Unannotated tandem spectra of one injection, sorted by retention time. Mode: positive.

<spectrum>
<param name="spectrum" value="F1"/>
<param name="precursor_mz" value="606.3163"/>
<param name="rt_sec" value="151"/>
<m_z>104.108 184.076 195.033 217.019 218.023 341.316 411.050 412.052 412.295 443.243 487.279 490.328 506.364 546.243 546.350 548.363 571.448 606.308</m_z>
<h>9 5 6 51 33 4 23 49 7 6 37 8 5 8 100 4 5 44</h>
</spectrum>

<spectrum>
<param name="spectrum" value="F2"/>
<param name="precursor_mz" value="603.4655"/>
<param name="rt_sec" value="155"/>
<m_z>239.001 321.211 339.221 395.178 543.247 603.467</m_z>
<h>2 100 12 2 5 69</h>
</spectrum>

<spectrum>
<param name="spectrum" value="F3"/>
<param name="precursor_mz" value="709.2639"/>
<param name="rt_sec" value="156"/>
<m_z>146.874 232.978 324.904 342.913 427.011 445.006 445.022 515.225 515.247 665.434 691.274 709.269</m_z>
<h>2 4 8 2 87 2 12 2 2 2 2 100</h>
</spectrum>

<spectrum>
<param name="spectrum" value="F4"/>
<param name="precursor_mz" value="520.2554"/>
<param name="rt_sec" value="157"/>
<m_z>147.020 241.067 321.028 377.091 433.155 447.167 484.375 503.231 503.304 503.388 503.409 520.260</m_z>
<h>10 4 37 100 36 7 2 96 4 3 4 25</h>
</spectrum>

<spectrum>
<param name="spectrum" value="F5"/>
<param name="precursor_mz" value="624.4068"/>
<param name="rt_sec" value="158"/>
<m_z>59.064 184.071 219.172 232.979 430.138 503.235 507.353 520.203 522.263 525.375 562.310 562.400 564.196 564.283 589.438 607.456 607.475 624.408</m_z>
<h>33 6 5 21 4 8 6 11 9 9 8 5 5 10 7 7 5 100</h>
</spectrum>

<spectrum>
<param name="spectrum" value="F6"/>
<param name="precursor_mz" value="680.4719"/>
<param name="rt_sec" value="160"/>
<m_z>184.073 439.217 495.261 495.284 551.330 607.386 659.296 663.454 678.262</m_z>
<h>100 3 15 3 25 30 4 88 4</h>
</spectrum>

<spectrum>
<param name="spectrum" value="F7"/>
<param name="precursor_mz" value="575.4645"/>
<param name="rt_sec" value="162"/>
<m_z>196.038 232.978 251.007 319.197 344.209 403.347 427.262 461.356 515.207 515.249 515.293 515.349 520.640 557.461 575.473</m_z>
<h>6 14 7 6 4 13 2 28 7 72 7 30 10 100 57</h>
</spectrum>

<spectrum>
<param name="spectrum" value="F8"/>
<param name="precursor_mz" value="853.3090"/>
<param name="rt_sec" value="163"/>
<m_z>217.018 659.287 735.263 793.226 853.311</m_z>
<h>28 63 2 2 100</h>
</spectrum>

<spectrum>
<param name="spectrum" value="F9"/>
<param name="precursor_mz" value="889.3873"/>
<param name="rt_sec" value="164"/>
<m_z>59.063 195.036 253.089 695.361 831.350 889.387</m_z>
<h>7 32 100 30 2 25</h>
</spectrum>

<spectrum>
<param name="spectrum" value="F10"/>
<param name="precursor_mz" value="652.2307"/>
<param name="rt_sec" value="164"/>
<m_z>86.101 89.061 133.086 184.072 184.094 592.472 635.312</m_z>
<h>10 5 3 100 9 13 27</h>
</spectrum>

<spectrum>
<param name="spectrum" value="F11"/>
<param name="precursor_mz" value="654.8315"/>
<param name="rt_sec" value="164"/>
<m_z>337.024 393.087 469.117 525.180 526.182 581.243 582.247 637.304 638.309</m_z>
<h>7 7 4 19 8 62 32 100 89</h>
</spectrum>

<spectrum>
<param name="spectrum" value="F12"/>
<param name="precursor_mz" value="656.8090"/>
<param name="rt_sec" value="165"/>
<m_z>337.025 393.082 525.177 526.183 527.184 581.242 582.244 583.247 584.247 637.303 638.309 639.310 640.311 654.330 656.809</m_z>
<h>3 3 6 5 10 23 13 39 9 66 9 100 31 7 12</h>
</spectrum>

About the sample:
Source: Homo sapiens
Sample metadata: method: positive mode QTOF; material: fasted plasma; clinical group: bipolar disorder (type I)
Study: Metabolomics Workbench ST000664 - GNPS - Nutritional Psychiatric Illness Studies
